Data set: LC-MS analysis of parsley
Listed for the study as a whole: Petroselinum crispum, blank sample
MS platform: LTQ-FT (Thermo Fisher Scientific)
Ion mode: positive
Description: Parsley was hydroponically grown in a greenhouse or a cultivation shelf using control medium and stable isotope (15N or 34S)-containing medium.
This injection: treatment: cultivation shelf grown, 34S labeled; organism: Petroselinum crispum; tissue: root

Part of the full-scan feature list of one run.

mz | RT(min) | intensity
550.2331 | 12.45 | 3.1e4
1105.7748 | 12.45 | 2.9e4
783.2155 | 12.45 | 2.7e4
614.3364 | 12.48 | 9.2e4
487.1656 | 12.48 | 8.4e4
552.9077 | 12.48 | 7.5e4
691.1241 | 12.48 | 7.4e4
705.1850 | 12.48 | 5.5e4
624.2343 | 12.48 | 5.0e4
502.6415 | 12.48 | 4.4e4
702.2655 | 12.48 | 4.3e4
858.3315 | 12.48 | 4.3e4
1382.1991 | 12.48 | 4.2e4
1155.4135 | 12.48 | 3.6e4
1027.3481 | 12.48 | 3.5e4
684.2556 | 12.48 | 3.5e4
394.9391 | 12.48 | 3.3e4
921.4880 | 12.48 | 2.9e4
1009.3438 | 12.48 | 2.9e4
994.3457 | 12.48 | 2.8e4
1107.3224 | 12.51 | 7.5e4
614.3287 | 12.51 | 5.2e4
847.2921 | 12.51 | 4.8e4
945.2698 | 12.51 | 4.5e4
723.1963 | 12.51 | 4.0e4
784.2196 | 12.51 | 3.8e4
535.1870 | 12.51 | 3.3e4
1110.4181 | 12.51 | 3.2e4
814.2816 | 12.51 | 2.8e4
864.3195 | 12.54 | 9.1e4
638.2138 | 12.54 | 8.1e4
441.1002 | 12.54 | 7.5e4
360.1498 | 12.54 | 5.5e4
623.1750 | 12.54 | 4.5e4
606.2475 | 12.54 | 3.9e4
522.1912 | 12.54 | 3.2e4
550.2342 | 12.54 | 3.0e4
603.1529 | 12.57 | 5.0e4
552.8681 | 12.57 | 5.0e4
281.0630 | 12.57 | 3.6e4
527.1580 | 12.60 | 3.1e4
887.2641 | 12.63 | 1.3e5
1189.4351 | 12.63 | 1.1e5
614.3057 | 12.63 | 4.8e4
695.2714 | 12.63 | 3.7e4
383.0948 | 12.66 | 1.2e5
491.2082 | 12.66 | 5.2e4
362.1656 | 12.66 | 3.1e4
725.2099 | 12.76 | 3.0e4
490.1766 | 12.80 | 6.7e4
831.3078 | 12.80 | 3.7e4
432.2073 | 12.83 | 9.0e4
960.3513 | 12.83 | 8.6e4
1407.4288 | 12.83 | 5.1e4
381.0730 | 12.83 | 3.1e4
1302.4678 | 12.83 | 2.8e4
691.1068 | 12.85 | 5.9e4
780.2880 | 12.85 | 5.5e4
287.0946 | 12.85 | 3.1e4
523.1865 | 12.88 | 1.2e5
1189.4067 | 12.88 | 9.7e4
1198.4128 | 12.88 | 9.0e4
488.1689 | 12.88 | 6.9e4
829.2814 | 12.88 | 6.1e4
1279.4397 | 12.88 | 5.6e4
1279.9407 | 12.88 | 3.9e4
1288.4434 | 12.88 | 3.1e4
1189.9098 | 12.88 | 3.1e4
1117.3860 | 12.90 | 8.2e4
1369.9728 | 12.90 | 5.7e4
1108.3800 | 12.90 | 4.9e4
363.0686 | 12.90 | 4.1e4
361.1468 | 12.90 | 3.5e4
1105.7825 | 12.90 | 3.3e4
389.1843 | 12.90 | 3.3e4
1360.9696 | 12.90 | 2.8e4
324.2068 | 12.90 | 2.7e4
811.2712 | 12.93 | 1.0e5
691.1268 | 12.93 | 8.7e4
614.3352 | 12.93 | 8.5e4
1009.3447 | 12.93 | 6.2e4
1027.8556 | 12.93 | 3.6e4
460.7572 | 12.93 | 2.7e4
368.6078 | 12.93 | 2.7e4
973.3250 | 12.95 | 4.3e4
325.1067 | 12.95 | 2.9e4
307.1021 | 12.95 | 2.9e4
361.1338 | 12.98 | 6.0e4
649.1985 | 12.98 | 4.3e4
383.0772 | 12.98 | 4.1e4
365.1053 | 12.98 | 4.0e4
360.1442 | 12.98 | 3.6e4
289.0916 | 13.00 | 8.7e4
614.2940 | 13.00 | 3.3e4
1109.3831 | 13.00 | 2.9e4
774.2868 | 13.03 | 5.3e4
788.3031 | 13.03 | 3.5e4
488.1966 | 13.03 | 3.1e4
264.1069 | 13.03 | 3.1e4
578.2289 | 13.05 | 1.1e5
614.3436 | 13.05 | 9.9e4
552.9074 | 13.05 | 8.7e4
758.2924 | 13.05 | 8.5e4
506.2076 | 13.05 | 6.7e4
398.1656 | 13.05 | 6.0e4
1100.4078 | 13.05 | 5.9e4
502.6432 | 13.05 | 5.2e4
394.9363 | 13.05 | 4.7e4
507.1919 | 13.05 | 3.8e4
768.2762 | 13.05 | 3.7e4
381.0734 | 13.05 | 3.5e4
425.3168 | 13.05 | 3.1e4
614.3268 | 13.08 | 8.6e4
691.1147 | 13.08 | 7.7e4
552.8972 | 13.08 | 7.4e4
789.8415 | 13.08 | 4.6e4
361.1470 | 13.08 | 4.6e4
1382.1769 | 13.08 | 4.2e4
921.4747 | 13.08 | 3.0e4
490.1765 | 13.11 | 9.2e4
289.0917 | 13.11 | 5.9e4
502.6339 | 13.11 | 4.3e4
1351.4572 | 13.11 | 4.0e4
394.9305 | 13.11 | 3.5e4
460.7492 | 13.11 | 2.8e4
504.1921 | 13.13 | 1.3e5
666.2447 | 13.13 | 6.8e4
408.1498 | 13.13 | 6.0e4
525.1214 | 13.13 | 5.7e4
363.0685 | 13.13 | 4.0e4
1188.4231 | 13.13 | 3.7e4
1008.3615 | 13.13 | 3.7e4
684.2555 | 13.16 | 1.1e5
502.6265 | 13.16 | 5.2e4
1387.5007 | 13.16 | 5.0e4
704.2705 | 13.16 | 4.4e4
846.3083 | 13.16 | 4.2e4
687.1742 | 13.16 | 3.4e4
867.2374 | 13.16 | 3.2e4
460.7423 | 13.16 | 3.0e4
368.5963 | 13.16 | 2.9e4
425.2989 | 13.16 | 2.8e4
705.1846 | 13.19 | 9.0e4
1408.4318 | 13.19 | 3.5e4
730.2976 | 13.19 | 3.3e4
1029.2888 | 13.19 | 2.9e4
614.3170 | 13.22 | 9.2e4
691.1034 | 13.22 | 7.5e4
502.6269 | 13.22 | 4.4e4
547.2342 | 13.22 | 4.3e4
789.8299 | 13.22 | 4.2e4
1105.7408 | 13.22 | 3.5e4
921.4583 | 13.22 | 3.1e4
552.8871 | 13.24 | 8.0e4
394.9247 | 13.24 | 3.3e4
489.1924 | 13.27 | 1.2e5
1386.4973 | 13.27 | 1.0e5
1206.4338 | 13.27 | 1.0e5
1026.3713 | 13.27 | 6.9e4
1046.3886 | 13.27 | 4.7e4
1388.5030 | 13.27 | 2.9e4
1208.4376 | 13.27 | 2.8e4
864.3187 | 13.30 | 1.3e5
183.0861 | 13.30 | 7.3e4
183.0855 | 13.30 | 6.6e4
1227.3643 | 13.30 | 5.5e4
1047.3018 | 13.30 | 4.8e4
1067.3155 | 13.30 | 3.4e4
691.1121 | 13.33 | 5.9e4
394.9285 | 13.33 | 3.0e4
1207.4348 | 13.35 | 6.7e4
885.2476 | 13.35 | 6.1e4
712.1989 | 13.35 | 3.8e4
552.9121 | 13.35 | 3.8e4
651.2449 | 13.35 | 3.5e4
607.1713 | 13.35 | 3.5e4
502.6485 | 13.35 | 2.7e4
614.3462 | 13.38 | 4.0e4
541.1409 | 13.38 | 3.3e4
343.1234 | 13.41 | 5.7e4
1407.4272 | 13.44 | 5.2e4
707.2215 | 13.44 | 3.9e4
738.1506 | 13.44 | 3.6e4
263.0160 | 13.44 | 2.9e4
783.2163 | 13.47 | 8.6e4
614.3274 | 13.47 | 6.7e4
883.2563 | 13.47 | 3.9e4
383.0772 | 13.47 | 3.4e4
789.8524 | 13.47 | 3.2e4
1054.3156 | 13.50 | 2.8e4
263.0162 | 13.56 | 8.8e4
552.8643 | 13.62 | 2.8e4
614.2906 | 13.65 | 3.2e4
361.1469 | 13.65 | 2.7e4
487.0694 | 13.69 | 5.0e4
305.1705 | 13.69 | 3.7e4
242.0870 | 13.69 | 3.5e4
582.1497 | 13.74 | 1.1e5
924.2661 | 13.74 | 3.5e4
789.8241 | 13.74 | 2.8e4
736.1813 | 13.80 | 5.0e4
591.1526 | 13.80 | 4.7e4
394.0653 | 13.80 | 3.3e4
256.0814 | 13.83 | 1.1e5
885.2475 | 13.83 | 1.0e5
193.0705 | 13.83 | 4.9e4
651.2447 | 13.83 | 4.6e4
249.0370 | 13.83 | 4.6e4
1206.4344 | 13.83 | 4.5e4
459.1108 | 13.83 | 4.3e4
193.0698 | 13.83 | 3.2e4
604.1387 | 13.83 | 3.0e4
343.1233 | 13.83 | 2.9e4
475.0741 | 13.83 | 2.8e4
1026.3718 | 13.86 | 7.3e4
614.2974 | 13.86 | 6.0e4
552.8684 | 13.86 | 4.8e4
691.0830 | 13.86 | 4.8e4
502.6070 | 13.86 | 3.5e4
753.2057 | 13.86 | 2.7e4
624.2339 | 13.89 | 7.4e4
614.3159 | 13.92 | 1.3e5
552.8836 | 13.92 | 1.0e5
659.1429 | 13.92 | 9.7e4
662.2134 | 13.92 | 9.0e4
394.9240 | 13.92 | 4.5e4
683.1428 | 13.92 | 4.4e4
921.4623 | 13.92 | 4.1e4
645.1633 | 13.92 | 4.1e4
627.1762 | 13.92 | 3.6e4
425.3003 | 13.92 | 3.6e4
368.5957 | 13.92 | 3.5e4
472.2023 | 13.92 | 3.1e4
456.1707 | 13.95 | 1.2e5
962.2447 | 13.95 | 1.2e5
843.0969 | 13.95 | 1.1e5
1124.1119 | 13.95 | 1.1e5
516.9740 | 13.95 | 1.0e5
562.9522 | 13.95 | 9.8e4
762.2654 | 13.95 | 9.7e4
724.2867 | 13.95 | 9.3e4
614.7402 | 13.95 | 9.2e4
622.2548 | 13.95 | 8.1e4
677.0218 | 13.95 | 8.1e4
561.1961 | 13.95 | 8.0e4
675.7501 | 13.95 | 7.5e4
518.4639 | 13.95 | 7.4e4
560.3223 | 13.95 | 6.8e4
612.6467 | 13.95 | 6.5e4
348.0700 | 13.95 | 6.4e4
789.8366 | 13.95 | 6.1e4
847.0666 | 13.95 | 6.0e4
563.8343 | 13.95 | 5.9e4
481.1345 | 13.95 | 5.8e4
846.0707 | 13.95 | 5.4e4
333.1368 | 13.95 | 5.2e4
480.4921 | 13.95 | 4.9e4
613.6915 | 13.95 | 4.8e4
328.1600 | 13.95 | 4.8e4
518.0905 | 13.95 | 4.8e4
518.8377 | 13.95 | 4.7e4
954.2657 | 13.95 | 4.6e4
615.1547 | 13.95 | 4.5e4
839.1645 | 13.95 | 4.4e4
671.9643 | 13.95 | 4.4e4
963.5333 | 13.95 | 4.3e4
508.1656 | 13.95 | 4.3e4
502.6160 | 13.95 | 4.2e4
479.8513 | 13.95 | 4.2e4
460.7460 | 13.95 | 3.9e4
516.2323 | 13.95 | 3.6e4
450.5054 | 13.95 | 3.6e4
562.5123 | 13.95 | 3.5e4
332.5614 | 13.95 | 3.4e4
520.7150 | 13.95 | 3.3e4
483.0724 | 13.95 | 3.3e4
519.9624 | 13.95 | 3.3e4
564.7193 | 13.95 | 3.2e4
525.1669 | 13.95 | 3.1e4
559.4513 | 13.95 | 3.0e4
561.6340 | 13.95 | 2.9e4
520.3382 | 13.95 | 2.8e4
301.0430 | 13.95 | 2.8e4
645.1859 | 13.95 | 2.7e4
921.4483 | 13.95 | 2.7e4
552.8954 | 13.97 | 1.2e5
562.0729 | 13.97 | 9.5e4
309.0788 | 13.97 | 9.2e4
750.2046 | 13.97 | 9.0e4
967.4187 | 13.97 | 8.8e4
440.1759 | 13.97 | 8.6e4
464.1759 | 13.97 | 8.5e4
747.0892 | 13.97 | 8.3e4
502.6321 | 13.97 | 8.2e4
1120.6116 | 13.97 | 8.0e4
959.6785 | 13.97 | 7.8e4
414.1967 | 13.97 | 7.7e4
392.1660 | 13.97 | 7.4e4
673.2216 | 13.97 | 7.1e4
514.2126 | 13.97 | 7.1e4
748.6434 | 13.97 | 7.1e4
1127.6362 | 13.97 | 7.0e4
930.2671 | 13.97 | 6.8e4
394.9294 | 13.97 | 6.7e4
1122.3599 | 13.97 | 6.6e4
738.2024 | 13.97 | 6.6e4
446.1504 | 13.97 | 5.3e4
966.1203 | 13.97 | 5.1e4
256.1282 | 13.97 | 5.1e4
610.5676 | 13.97 | 5.1e4
338.1443 | 13.97 | 5.0e4
483.7218 | 13.97 | 4.9e4
1125.8713 | 13.97 | 4.9e4
488.2334 | 13.97 | 4.9e4
425.3048 | 13.97 | 4.6e4
390.1392 | 13.97 | 4.3e4
519.5868 | 13.97 | 4.2e4
384.1497 | 13.97 | 4.1e4
615.7921 | 13.97 | 3.9e4
482.1015 | 13.97 | 3.9e4
400.1809 | 13.97 | 3.9e4
751.7718 | 13.97 | 3.8e4
480.1716 | 13.97 | 3.7e4
1348.9167 | 13.97 | 3.7e4
481.7789 | 13.97 | 3.6e4
647.2135 | 13.97 | 3.5e4
960.9597 | 13.97 | 3.4e4
308.0905 | 13.97 | 3.4e4
845.0768 | 13.97 | 3.4e4
1353.9953 | 13.97 | 3.3e4
1129.4061 | 13.97 | 3.2e4
1343.8805 | 13.97 | 3.1e4
530.1707 | 13.97 | 3.1e4
560.7589 | 13.97 | 3.0e4
386.1654 | 13.97 | 2.9e4
840.1442 | 13.97 | 2.8e4
957.1258 | 13.97 | 2.8e4
674.4835 | 13.97 | 2.7e4
339.0919 | 13.99 | 1.1e5
769.2600 | 13.99 | 8.7e4
614.3054 | 13.99 | 7.6e4
652.2023 | 13.99 | 7.4e4
423.0896 | 13.99 | 7.3e4
614.2871 | 13.99 | 6.8e4
501.1417 | 13.99 | 5.8e4
786.2870 | 13.99 | 5.7e4
510.1661 | 13.99 | 4.4e4
502.6197 | 13.99 | 3.9e4
394.9071 | 13.99 | 3.4e4
394.9159 | 13.99 | 3.4e4
467.0793 | 13.99 | 3.2e4
460.7342 | 13.99 | 3.2e4
425.2944 | 13.99 | 2.9e4
402.1604 | 14.01 | 1.1e5
256.1291 | 14.01 | 9.0e4
691.0917 | 14.01 | 6.4e4
552.8754 | 14.01 | 6.2e4
789.8142 | 14.01 | 4.8e4
385.1337 | 14.01 | 3.6e4
321.0811 | 14.01 | 3.4e4
614.3311 | 14.01 | 3.1e4
321.0926 | 14.04 | 1.1e5
552.8880 | 14.04 | 6.2e4
744.2755 | 14.04 | 3.6e4
229.1538 | 14.04 | 2.7e4
322.1130 | 14.15 | 4.7e4
601.0691 | 14.17 | 2.9e4
388.1810 | 14.20 | 2.9e4
613.1371 | 14.20 | 2.7e4
237.0604 | 14.23 | 4.2e4
222.0607 | 14.23 | 3.8e4
242.9900 | 14.23 | 3.4e4
346.0866 | 14.23 | 3.1e4
906.2930 | 14.23 | 2.8e4
592.2076 | 14.23 | 2.8e4
201.0029 | 14.36 | 4.7e4
201.0021 | 14.39 | 2.9e4
614.3490 | 14.39 | 2.8e4
597.0379 | 14.41 | 3.7e4
614.3362 | 14.47 | 3.1e4
552.9046 | 14.47 | 2.7e4
723.1948 | 14.53 | 5.7e4
183.0860 | 14.53 | 3.5e4
702.2651 | 14.59 | 8.3e4
614.2836 | 14.62 | 2.7e4
589.0693 | 14.68 | 6.4e4
573.1057 | 14.71 | 7.6e4
751.1346 | 14.74 | 3.1e4
183.0860 | 14.74 | 3.0e4
423.0168 | 14.91 | 1.2e5
402.0875 | 14.91 | 8.9e4
210.0598 | 14.91 | 5.5e4
230.9893 | 14.91 | 5.0e4
599.0570 | 14.91 | 4.4e4
601.0457 | 14.91 | 3.1e4
230.9901 | 14.94 | 9.7e4
210.0604 | 14.94 | 9.4e4
631.0069 | 15.00 | 9.5e4
437.9724 | 15.00 | 4.5e4
614.3078 | 15.00 | 3.6e4
